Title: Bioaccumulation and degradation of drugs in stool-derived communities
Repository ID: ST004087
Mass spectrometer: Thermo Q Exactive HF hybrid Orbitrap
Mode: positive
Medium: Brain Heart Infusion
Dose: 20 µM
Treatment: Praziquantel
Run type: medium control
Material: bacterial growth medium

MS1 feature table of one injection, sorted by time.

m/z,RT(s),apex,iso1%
364.1884,147,7.0e5,-
382.2451,147,6.9e5,-
447.2271,147,6.9e5,-
403.2556,147,5.4e5,-
377.1914,147,5.1e5,-
407.2282,147,4.2e5,-
300.2028,147,4.1e5,-
272.1971,147,3.9e5,-
103.0546,147,3.5e5,-
205.0971,147,3.4e5,-
157.0973,147,1.6e6,-
126.1028,147,1.3e6,-
155.0815,147,1.1e6,-
359.2290,147,9.1e5,-
231.1705,147,8.2e5,-
217.1184,147,7.1e5,-
368.2293,147,5.2e5,-
329.1280,147,5.1e5,-
84.2664,147,5.1e5,-
295.1766,147,4.9e5,-
736.9308,147,4.6e5,-
360.2131,147,3.5e5,-
72.4882,148,2.6e6,-
274.1763,148,2.0e6,-
72.4895,148,1.5e6,-
163.0979,148,1.1e6,-
326.7053,148,9.5e5,-
163.1023,148,7.8e5,-
72.5997,148,7.6e5,-
352.1871,148,7.3e5,-
263.1715,148,6.2e5,-
350.1735,148,4.7e5,-
244.1295,148,4.5e5,-
189.0871,148,4.4e5,-
185.0923,148,4.3e5,-
440.2507,148,3.8e5,-
289.1177,148,3.6e5,-
123.0555,148,3.5e5,-
84.0448,148,3.4e5,-
378.2025,148,4.2e6,19
330.2026,148,2.3e6,18
472.2768,148,2.1e6,23
86.0605,148,2.0e6,-
270.1562,148,1.8e6,-
449.2396,148,1.7e6,-
652.9046,148,1.7e6,-
357.2134,148,1.6e6,-
84.0812,148,1.4e6,-
429.2710,148,1.2e6,-
289.1395,148,1.1e6,-
103.0869,148,1.1e6,-
158.0813,148,9.4e5,-
201.1235,148,7.5e5,-
198.1237,148,6.8e5,-
147.0895,148,5.9e5,-
254.1137,148,5.5e5,-
229.1186,148,5.3e5,-
288.6788,148,4.7e5,-
130.0500,148,4.4e5,-
118.5973,148,4.3e5,-
182.9853,148,4.0e5,-
708.4288,148,3.6e5,-
503.2141,148,3.4e5,-
411.2604,149,4.6e6,21
659.3403,149,4.5e6,38
286.1762,149,4.4e6,12
130.0864,149,2.9e6,-
181.0972,149,2.8e6,12
546.2925,149,2.1e6,29
780.3906,149,2.0e6,49
245.1499,149,1.7e6,-
698.4085,149,1.6e6,25
187.1078,149,1.6e6,-
373.2449,149,1.6e6,28
245.1246,149,1.6e6,-
367.1502,149,1.6e6,-
262.1187,149,1.6e6,-
141.0660,149,1.3e6,-
365.1920,149,1.1e6,-
218.1024,149,9.3e5,-
302.2076,149,8.8e5,-
446.2612,149,8.3e5,-
620.2733,149,7.3e5,-
385.2081,149,5.8e5,-
176.0917,149,5.8e5,-
723.4400,149,5.8e5,-
238.1074,149,5.1e5,-
506.2973,149,5.1e5,-
488.2518,149,4.5e5,-
397.2447,149,4.5e5,-
312.1920,149,4.0e5,-
226.0824,149,3.9e5,-
226.1187,149,3.6e5,-
686.3992,149,3.7e6,38
245.1609,149,2.1e6,-
328.1394,149,1.7e6,-
681.3225,149,1.6e6,43
568.2750,149,1.0e6,-
122.0636,149,1.0e6,-
354.2004,149,1.0e6,-
310.1741,149,8.7e5,-
224.1758,149,7.7e5,-
156.0769,149,6.6e5,-
105.0372,149,6.0e5,-
588.3042,149,4.9e5,-
316.1505,149,4.1e5,-
720.3907,149,4.1e5,-
225.1213,150,4.0e6,-
551.3002,150,1.7e6,71
708.3813,150,1.3e6,-
89.0714,150,1.2e6,-
183.1129,150,1.0e6,-
181.0585,150,8.6e5,-
134.1128,150,7.8e5,-
243.1342,150,1.8e6,11
607.2757,150,1.3e6,78
573.2822,150,1.2e6,48
194.0225,150,4.9e5,-
247.1032,150,1.9e6,10
525.2675,150,1.5e6,29
124.0871,150,1.4e6,-
315.0906,150,1.2e6,-
730.3628,150,1.1e6,-
259.1034,150,9.5e5,-
245.0898,150,8.6e5,-
350.1214,150,8.5e5,21
267.0718,150,8.5e5,-
770.8517,150,8.2e5,-
165.0136,150,5.8e5,-
327.0907,150,5.5e5,-
335.0593,150,4.9e5,-
798.3505,150,4.8e5,-
675.2637,150,4.7e5,-
725.2858,150,3.7e5,-
793.2736,150,3.4e5,-
362.0202,151,3.9e6,11
245.0511,151,3.7e6,-
313.0385,151,2.3e6,-
381.0260,151,1.8e6,-
634.8766,151,1.5e6,-
547.2492,151,1.4e6,30
201.0872,151,8.5e5,-
449.0135,151,6.7e5,-
641.2699,151,6.6e5,79
236.1122,151,5.2e5,-
709.2567,151,4.7e5,-
455.2251,151,4.3e5,-
498.9017,151,4.0e6,9
501.9878,151,3.2e6,10
294.0326,151,2.8e6,-
566.8892,151,2.4e6,11
236.0717,151,1.4e6,15
301.1107,151,1.3e6,-
136.0759,151,1.3e6,-
165.0548,151,1.1e6,-
430.0077,151,1.0e6,-
637.9627,151,1.0e6,-
437.0864,151,8.9e5,-
505.0737,151,7.6e5,-
369.0990,151,6.3e5,-
705.9498,151,6.0e5,-
773.9372,151,6.0e5,-
569.2313,151,6.0e5,-
703.3048,151,6.0e5,-
132.0034,151,5.8e5,-
383.0782,151,5.6e5,-
203.0769,151,5.1e5,-
497.9952,151,5.1e5,-
637.2179,151,4.9e5,-
841.9235,151,4.6e5,-
517.0007,151,4.4e5,-
163.0473,151,3.8e5,-
123.0443,151,3.6e5,-
87.0444,152,3.3e6,-
86.0604,152,3.2e6,-
185.1150,152,1.9e6,-
569.9751,152,1.6e6,-
170.1005,152,1.0e6,-
838.8383,152,5.7e5,-
65.0197,152,4.4e5,-
126.1367,152,3.5e6,-
176.0659,152,1.1e6,-
702.8642,152,1.1e6,-
206.0402,152,8.0e5,-
80.1315,152,7.9e5,-
513.2320,152,5.1e5,-
312.0408,152,3.6e5,-
117.7276,152,3.5e5,-
146.1177,152,4.6e6,9
301.0749,152,2.8e6,-
369.0626,152,1.4e6,-
277.1136,152,1.1e6,-
513.9516,152,1.1e6,-
313.0748,152,9.0e5,-
399.2353,152,8.6e5,-
345.1013,152,8.4e5,-
381.0624,152,7.1e5,-
331.0857,152,6.5e5,-
284.0096,152,6.5e5,-
394.1589,152,6.0e5,-
